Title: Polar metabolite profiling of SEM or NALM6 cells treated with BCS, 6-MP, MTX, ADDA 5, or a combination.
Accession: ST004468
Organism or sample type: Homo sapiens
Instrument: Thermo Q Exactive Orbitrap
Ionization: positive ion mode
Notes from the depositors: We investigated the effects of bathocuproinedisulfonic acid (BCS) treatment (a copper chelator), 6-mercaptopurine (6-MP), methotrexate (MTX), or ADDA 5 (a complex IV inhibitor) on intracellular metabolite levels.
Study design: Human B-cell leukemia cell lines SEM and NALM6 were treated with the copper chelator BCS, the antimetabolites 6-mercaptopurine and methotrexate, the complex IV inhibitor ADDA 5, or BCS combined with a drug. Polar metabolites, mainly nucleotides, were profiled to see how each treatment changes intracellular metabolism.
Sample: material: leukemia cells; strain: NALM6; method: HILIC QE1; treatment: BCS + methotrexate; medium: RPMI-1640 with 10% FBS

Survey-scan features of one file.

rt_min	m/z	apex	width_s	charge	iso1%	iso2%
10.72	469.129	8.9e4	23	-	-	-
10.72	206.077	8.2e4	21	-	-	-
10.72	443.094	8.0e4	10	-	-	-
10.72	150.127	7.2e4	75	-	-	-
10.72	205.060	6.6e4	47	-	-	-
10.72	249.071	6.5e4	33	-	-	-
10.72	426.068	6.3e4	13	-	-	-
10.72	275.051	6.0e4	8	-	-	-
10.72	176.082	5.7e4	72	-	-	-
10.72	344.060	5.1e4	15	-	-	-
10.72	209.055	4.8e4	13	-	-	-
10.72	152.082	4.2e4	13	-	-	-
10.75	174.997	2.5e5	11	-	-	-
10.75	446.093	2.0e5	10	-	-	-
10.75	147.028	1.8e5	29	-	-	-
10.75	537.038	1.7e5	28	1	24	-
10.75	386.080	1.7e5	15	-	-	-
10.75	172.024	1.7e5	59	-	-	-
10.75	377.082	1.6e5	16	-	-	-
10.75	319.077	1.6e5	20	-	-	-
10.75	211.018	1.5e5	21	-	-	-
10.75	124.096	1.5e5	10	-	-	-
10.75	451.049	1.2e5	7	-	-	-
10.75	320.108	1.1e5	20	-	-	-
10.75	360.053	1.1e5	23	-	-	-
10.75	336.092	1.0e5	20	-	-	-
10.75	302.098	9.3e4	23	-	-	-
10.75	434.092	9.2e4	18	-	-	-
10.75	444.078	8.5e4	8	-	-	-
10.75	267.118	7.8e4	28	-	-	-
10.75	706.225	7.2e4	13	-	-	-
10.75	193.008	7.2e4	20	-	-	-
10.75	467.114	6.6e4	54	-	-	-
10.75	336.103	6.6e4	23	-	-	-
10.75	705.939	4.5e4	13	-	-	-
10.75	103.086	4.4e4	26	-	-	-
10.75	227.066	4.2e4	13	-	-	-
10.75	348.056	4.1e4	13	-	-	-
10.75	301.066	4.1e4	7	-	-	-
10.78	236.124	8.3e5	21	1	10	-
10.78	344.108	4.4e5	18	1	17	-
10.78	240.050	1.1e5	16	-	-	-
10.78	255.008	1.0e5	20	-	-	-
10.78	238.038	8.9e4	11	-	-	-
10.78	337.030	5.8e4	28	-	-	-
10.78	330.336	4.1e4	64	-	-	-
10.81	256.985	6.2e4	15	-	-	-
10.81	190.107	3.3e4	8	-	-	-
10.83	139.988	2.1e5	16	-	-	-
10.83	349.017	6.7e4	18	-	-	-
10.83	477.001	6.7e4	11	-	-	-
10.83	443.051	5.3e4	13	-	-	-
10.83	255.977	5.1e4	18	-	-	-
10.83	296.097	3.8e4	8	-	-	-
10.86	244.045	2.0e5	16	-	-	-
10.86	115.964	9.3e4	20	-	-	-
10.86	197.001	8.1e4	20	-	-	-
10.86	141.029	4.9e4	49	-	-	-
10.86	183.010	4.7e4	11	-	-	-
10.89	154.990	7.7e5	20	-	-	-
10.89	156.990	6.9e5	18	-	-	-
10.89	228.975	3.6e5	16	-	-	-
10.89	158.986	2.6e5	18	-	-	-
10.89	198.017	2.3e5	16	-	-	-
10.89	196.016	2.3e5	20	-	-	-
10.89	199.015	1.9e5	15	-	-	-
10.89	157.988	1.6e5	18	-	-	-
10.89	169.977	1.6e5	25	-	-	-
10.89	230.970	1.5e5	18	-	-	-
10.89	271.997	1.0e5	18	-	-	-
10.89	200.012	9.6e4	20	-	-	-
10.89	164.084	4.7e4	21	-	-	-
10.89	158.117	4.4e4	15	-	-	-
10.89	118.065	4.4e4	70	-	-	-
10.89	268.001	4.3e4	16	-	-	-
10.89	160.983	3.8e4	13	-	-	-
10.92	307.077	6.9e5	16	1	14	-
10.92	247.056	6.5e5	20	1	10	-
10.92	164.067	4.5e5	18	-	-	-
10.92	270.001	2.6e5	16	-	-	-
10.92	195.025	2.4e5	15	-	-	-
10.92	598.000	1.5e5	24	-	-	-
10.92	113.963	1.4e5	20	-	-	-
10.92	181.014	1.2e5	20	-	-	-
10.92	319.065	8.2e4	62	-	-	-
10.92	182.077	8.2e4	21	-	-	-
10.92	236.051	7.4e4	15	-	-	-
10.92	229.973	6.6e4	16	-	-	-
10.92	355.097	5.5e4	15	-	-	-
10.92	112.087	4.2e4	18	-	-	-
10.92	238.089	4.2e4	36	-	-	-
10.92	249.108	3.8e4	18	-	-	-
10.92	200.128	3.6e4	13	-	-	-
10.92	136.075	3.6e4	16	-	-	-
10.94	123.040	3.4e5	20	1	13	14
10.94	226.974	2.7e5	20	-	-	-
10.94	366.066	1.6e5	46	-	-	-
10.94	176.103	1.3e5	108	-	-	-
10.94	110.071	1.1e5	18	-	-	-
10.94	141.051	8.3e4	16	-	-	-
10.94	141.983	7.8e4	18	-	-	-
10.94	166.064	7.7e4	11	-	-	-
10.94	211.002	7.3e4	20	-	-	-
10.94	263.050	6.3e4	18	-	-	-
10.94	380.093	5.8e4	36	-	-	-
10.94	290.268	5.5e4	38	-	-	-
10.94	396.998	5.5e4	21	-	-	-
10.94	128.070	5.3e4	38	-	-	-
10.94	162.039	5.3e4	36	-	-	-
10.94	329.060	4.7e4	23	-	-	-
10.94	168.029	4.2e4	25	-	-	-
10.94	117.113	4.1e4	20	-	-	-
10.94	212.164	3.8e4	13	-	-	-
10.94	152.995	3.8e4	20	-	-	-
10.94	254.121	3.7e4	26	-	-	-
10.94	132.076	3.6e4	23	-	-	-
10.97	95.060	1.5e5	52	-	-	-
10.97	277.103	7.9e4	16	-	-	-
10.97	213.035	7.7e4	16	-	-	-
10.97	706.082	7.0e4	21	-	-	-
10.97	265.066	6.5e4	8	-	-	-
10.97	445.177	5.7e4	28	-	-	-
10.97	170.117	5.5e4	67	-	-	-
10.97	112.095	5.4e4	28	-	-	-
10.97	352.053	5.1e4	21	-	-	-
10.97	156.138	4.5e4	46	-	-	-
10.97	388.048	4.2e4	46	-	-	-
10.97	279.101	4.1e4	11	-	-	-
10.97	680.479	3.8e4	44	-	-	-
10.97	269.038	3.8e4	10	-	-	-
10.97	140.070	3.4e4	52	-	-	-
11.00	590.089	1.2e5	15	-	-	-
11.05	124.082	4.3e5	20	-	-	-
11.05	706.225	9.1e4	15	-	-	-
11.05	827.753	6.9e4	16	-	-	-
11.05	171.040	4.0e4	46	-	-	-
11.05	485.124	3.0e4	11	-	-	-
11.08	179.045	5.5e4	65	-	-	-
11.08	89.071	4.9e4	54	-	-	-
11.08	126.087	4.8e4	29	-	-	-
11.08	150.018	4.1e4	44	-	-	-
11.08	260.185	3.8e4	38	-	-	-
11.08	178.159	3.2e4	21	-	-	-
11.11	705.938	5.4e4	31	-	-	-
11.11	436.222	5.2e4	74	-	-	-
11.11	84.055	3.5e4	28	-	-	-
11.11	145.133	3.3e4	11	-	-	-
11.13	72.068	2.7e5	8	-	-	-
11.13	710.220	1.4e5	36	-	-	-
11.13	709.647	8.9e4	25	-	-	-
11.13	621.318	8.9e4	16	-	-	-
11.13	621.569	6.7e4	33	-	-	-
11.13	618.323	6.7e4	10	-	-	-
11.13	412.389	5.9e4	88	-	-	-
11.13	439.223	4.6e4	21	-	-	-
11.13	476.078	3.8e4	8	-	-	-
11.13	313.143	3.7e4	51	-	-	-
11.13	140.045	2.9e4	25	-	-	-
11.16	454.096	2.3e5	13	-	-	-
11.16	710.077	2.3e5	20	-	-	-
11.16	618.198	6.8e4	7	-	-	-
11.16	452.246	4.2e4	29	-	-	-
11.16	190.107	3.4e4	16	-	-	-
11.16	313.118	3.3e4	90	-	-	-
11.19	144.065	2.4e5	59	-	-	-
11.19	126.055	2.0e5	39	-	-	-
11.19	263.087	1.6e5	18	-	-	-
11.19	249.071	1.4e5	11	-	-	-
11.19	203.150	8.6e4	23	-	-	-
11.19	675.168	8.2e4	15	-	-	-
11.19	503.230	6.6e4	57	-	-	-
11.19	445.382	4.6e4	34	-	-	-
11.19	161.050	4.4e4	34	-	-	-
11.19	428.083	4.3e4	11	-	-	-
11.19	507.259	4.3e4	38	-	-	-
11.19	123.100	4.1e4	44	-	-	-
11.19	161.082	3.9e4	16	-	-	-
11.19	310.076	3.5e4	10	-	-	-
11.19	147.080	3.3e4	87	-	-	-
11.19	168.069	3.3e4	74	-	-	-
11.19	364.051	2.9e4	10	-	-	-
11.21	245.077	1.1e5	13	-	-	-
11.21	178.071	4.0e4	72	-	-	-
11.21	337.030	3.7e4	18	-	-	-
11.21	421.335	3.4e4	67	-	-	-
11.24	142.938	5.4e4	16	-	-	-
11.24	192.076	4.2e4	29	-	-	-
11.24	165.029	3.6e4	15	-	-	-
11.27	828.423	1.1e5	36	-	-	-
11.27	164.920	4.1e4	10	-	-	-
11.27	259.021	3.1e4	8	-	-	-
11.30	99.079	8.5e5	10	-	-	-
11.30	124.093	2.2e5	31	-	-	-
11.30	828.088	1.6e5	38	-	-	-
11.30	365.101	1.1e5	15	-	-	-
11.30	123.079	6.0e4	13	-	-	-
11.30	124.100	4.1e4	16	-	-	-
11.30	166.086	3.0e4	18	-	-	-
11.32	125.084	6.8e5	10	-	-	-
11.32	320.061	1.8e5	20	-	-	-
11.32	284.060	7.5e4	46	-	-	-
11.32	205.086	4.4e4	74	-	-	-
11.32	495.109	3.1e4	43	-	-	-
11.35	613.125	1.5e5	23	-	-	-
11.35	828.256	1.2e5	15	-	-	-
11.35	384.077	9.5e4	25	-	-	-
11.35	710.506	6.6e4	28	-	-	-
11.35	993.903	6.3e4	15	-	-	-
11.35	602.020	5.7e4	21	-	-	-
11.35	485.090	5.5e4	21	-	-	-
11.35	466.013	5.0e4	15	-	-	-
11.35	261.993	3.9e4	7	-	-	-
11.35	115.039	3.7e4	28	-	-	-
11.35	203.066	3.7e4	48	-	-	-
11.35	212.164	3.1e4	20	-	-	-
11.38	621.443	7.2e4	41	-	-	-
11.38	712.362	4.2e4	16	-	-	-
11.38	547.971	3.6e4	10	-	-	-
11.41	124.097	6.9e4	15	-	-	-
11.41	164.034	3.4e4	20	-	-	-
11.43	310.008	1.3e5	13	-	-	-
11.43	314.964	8.1e4	13	-	-	-
11.43	245.040	3.8e4	13	-	-	-
11.43	136.075	3.1e4	23	-	-	-
11.46	484.975	2.8e5	15	-	-	-
11.46	444.031	2.8e5	25	1	11	-
11.46	709.935	2.7e5	11	-	-	-
11.46	709.791	2.4e5	20	-	-	-
11.46	502.002	1.9e5	15	-	-	-
11.46	827.921	1.7e5	10	-	-	-
11.46	710.364	1.7e5	10	-	-	-
11.46	828.590	1.1e5	20	-	-	-
11.46	292.981	9.7e4	13	-	-	-
11.46	176.994	9.6e4	13	-	-	-
11.46	621.192	9.3e4	16	-	-	-
11.46	190.118	7.8e4	52	-	-	-
11.46	385.048	4.5e4	11	-	-	-
11.46	485.219	3.5e4	51	-	-	-
11.46	319.076	3.2e4	21	-	-	-
11.49	363.066	2.9e5	15	1	17	-
11.49	606.084	1.4e5	13	-	-	-
11.49	506.958	6.6e4	16	-	-	-
11.49	152.056	5.8e4	25	-	-	-
11.49	237.196	4.9e4	52	-	-	-
11.49	416.985	4.4e4	21	-	-	-
11.49	356.082	4.2e4	15	-	-	-
11.49	417.969	4.2e4	16	-	-	-
11.49	396.077	3.7e4	31	-	-	-
11.49	123.091	3.7e4	28	-	-	-
11.49	192.050	3.2e4	10	-	-	-
11.51	322.992	7.6e5	18	1	6	-
11.51	362.985	2.5e5	18	-	-	-
11.51	362.082	2.4e5	13	-	-	-
11.51	341.003	2.3e5	18	-	-	-
11.51	384.967	1.2e5	16	-	-	-
11.51	206.083	8.2e4	57	-	-	-
11.51	231.097	3.3e4	26	-	-	-
11.51	384.064	3.1e4	10	-	-	-
11.51	425.930	3.1e4	41	-	-	-
11.54	830.754	5.1e4	13	-	-	-
11.57	400.970	5.3e4	15	-	-	-
11.57	607.087	3.6e4	8	-	-	-
11.60	139.123	5.2e5	18	-	-	-
11.60	461.103	9.3e4	16	-	-	-
11.60	406.948	3.2e4	15	-	-	-
11.62	406.059	5.1e4	16	-	-	-
11.65	125.084	3.4e5	11	-	-	-
11.65	361.039	1.5e5	20	-	-	-
11.65	205.060	3.0e4	66	-	-	-
11.65	398.995	2.9e4	13	-	-	-
11.68	284.069	2.2e5	28	1	15	-
11.68	383.021	1.3e5	13	-	-	-
11.68	359.058	8.0e4	62	-	-	-
11.68	255.043	5.7e4	23	-	-	-
11.71	241.027	9.3e4	18	-	-	-
11.71	378.066	6.8e4	23	-	-	-
11.71	416.001	2.9e4	26	-	-	-
11.73	124.082	2.5e5	20	-	-	-
11.73	243.965	1.1e5	21	-	-	-
11.73	248.040	4.7e4	16	-	-	-
11.76	483.991	1.4e5	25	-	-	-
11.76	168.011	5.8e4	20	-	-	-
11.76	168.029	3.9e4	38	-	-	-
11.76	285.155	3.9e4	41	-	-	-
11.76	386.012	3.0e4	15	-	-	-
11.79	827.921	5.7e4	25	-	-	-
11.79	227.048	3.9e4	20	-	-	-
11.79	502.243	3.1e4	15	-	-	-
11.82	344.049	5.4e5	13	1	10	-
11.82	633.160	3.2e5	10	1	19	-
11.82	402.087	2.0e5	16	-	-	-
11.82	288.082	1.3e5	15	-	-	-
11.82	289.066	1.3e5	11	-	-	-
11.82	640.044	1.0e5	15	-	-	-
11.82	159.040	9.7e4	13	-	-	-
11.82	351.150	8.0e4	15	-	-	-
11.82	245.077	7.1e4	16	-	-	-
11.82	209.055	5.3e4	33	-	-	-
11.82	520.104	5.1e4	18	-	-	-
11.82	184.006	4.9e4	21	-	-	-
11.82	507.108	4.9e4	31	-	-	-
11.82	234.077	4.8e4	51	-	-	-
11.82	284.991	4.7e4	16	-	-	-
11.82	320.001	4.6e4	18	-	-	-
11.82	464.081	4.5e4	11	-	-	-
11.82	392.081	4.1e4	21	-	-	-
11.82	621.317	3.2e4	11	-	-	-
11.82	217.081	3.1e4	13	-	-	-
11.82	712.219	3.0e4	11	-	-	-
11.82	368.164	3.0e4	44	-	-	-
11.84	350.057	7.0e4	18	-	-	-
11.84	197.055	3.5e4	18	-	-	-
11.84	537.191	3.5e4	38	-	-	-
11.87	485.053	4.2e4	18	-	-	-
11.87	170.044	3.2e4	36	-	-	-
11.90	99.079	5.5e5	13	1	4	-
11.90	407.043	2.0e5	16	-	-	-
11.90	828.089	1.0e5	28	2	62	-
11.90	221.055	2.9e4	38	-	-	-
11.93	124.083	2.2e5	10	-	-	-
11.93	403.061	1.2e5	15	-	-	-
11.93	710.220	8.2e4	25	-	-	-
11.93	710.363	7.4e4	25	-	-	-
11.93	305.141	4.8e4	87	-	-	-
11.93	445.382	3.5e4	41	-	-	-
11.93	313.143	3.3e4	53	-	-	-
11.93	321.045	3.2e4	10	-	-	-
11.95	74.096	8.3e5	51	-	-	-
11.95	424.101	2.4e5	11	1	15	-
11.95	189.159	1.3e5	21	-	-	-
11.95	480.098	1.2e5	18	-	-	-
11.95	119.085	9.8e4	11	-	-	-
11.95	360.055	7.2e4	15	-	-	-
11.95	425.043	4.7e4	16	-	-	-
11.95	463.071	4.4e4	20	-	-	-
11.95	333.092	4.2e4	15	-	-	-
11.95	166.086	3.6e4	16	-	-	-
11.95	136.075	3.5e4	11	-	-	-
11.95	412.940	3.5e4	26	-	-	-
11.95	188.128	3.3e4	38	-	-	-
11.95	190.107	3.2e4	69	-	-	-
11.95	372.948	3.0e4	11	-	-	-
11.95	493.093	2.9e4	28	-	-	-
11.98	407.985	7.9e4	23	-	-	-
11.98	154.097	7.1e4	97	-	-	-
11.98	440.943	4.7e4	36	-	-	-
11.98	140.070	3.4e4	33	-	-	-
12.01	125.084	3.5e5	10	-	-	-
12.06	709.791	1.2e5	7	-	-	-
12.06	709.933	1.0e5	16	-	-	-
12.06	338.156	4.2e4	53	-	-	-
12.06	462.361	3.4e4	64	-	-	-
12.06	286.139	3.1e4	39	-	-	-
12.09	139.123	5.1e5	118	-	-	-
12.09	116.070	3.0e5	30	-	-	-
12.09	133.097	1.7e5	21	-	-	-
12.09	199.107	1.1e5	90	-	-	-
12.09	369.249	9.7e4	21	-	-	-
12.09	115.086	5.5e4	23	-	-	-
12.12	471.269	3.0e4	11	-	-	-
12.14	406.059	3.6e4	23	-	-	-
12.14	403.118	3.5e4	53	-	-	-
12.17	198.017	4.6e4	26	-	-	-
12.17	139.988	4.2e4	33	-	-	-
12.17	158.986	3.4e4	23	-	-	-
12.20	180.972	4.1e4	18	-	-	-
12.20	438.098	3.2e4	15	-	-	-
12.20	159.076	3.1e4	57	-	-	-
12.23	184.943	4.4e4	23	-	-	-
12.25	162.961	9.5e4	25	-	-	-
12.31	363.055	7.7e5	15	1	12	3
12.31	385.037	5.3e5	15	1	13	-
12.31	380.082	2.6e5	13	1	13	-
12.31	408.113	2.2e5	15	1	14	-
12.31	401.011	1.6e5	18	-	-	-
12.31	345.045	1.5e5	13	-	-	-
12.31	119.085	1.0e5	23	-	-	-
12.31	407.019	6.1e4	13	-	-	-
12.31	386.071	5.3e4	18	-	-	-
12.31	317.050	4.8e4	15	-	-	-
12.31	339.055	4.5e4	11	-	-	-
12.31	358.076	4.4e4	15	-	-	-
12.31	327.034	3.8e4	15	-	-	-
12.31	396.077	3.7e4	15	-	-	-
12.34	98.071	8.6e5	28	-	-	-
12.34	125.084	3.7e5	10	-	-	-
12.34	485.219	3.1e4	18	-	-	-
12.36	302.246	3.0e4	18	-	-	-
12.39	184.108	5.9e5	89	-	-	-
12.39	347.071	1.5e5	13	-	-	-
12.39	545.980	1.5e5	15	-	-	-
12.39	563.977	7.5e4	11	-	-	-
12.39	618.942	7.3e4	15	-	-	-
12.39	444.031	5.9e4	33	-	-	-
12.39	586.993	5.8e4	10	-	-	-
12.39	171.028	3.8e4	10	-	-	-
12.39	567.961	3.5e4	21	-	-	-
12.39	369.054	3.3e4	15	-	-	-
12.45	152.056	1.2e5	30	-	-	-
12.47	119.085	7.9e4	8	-	-	-
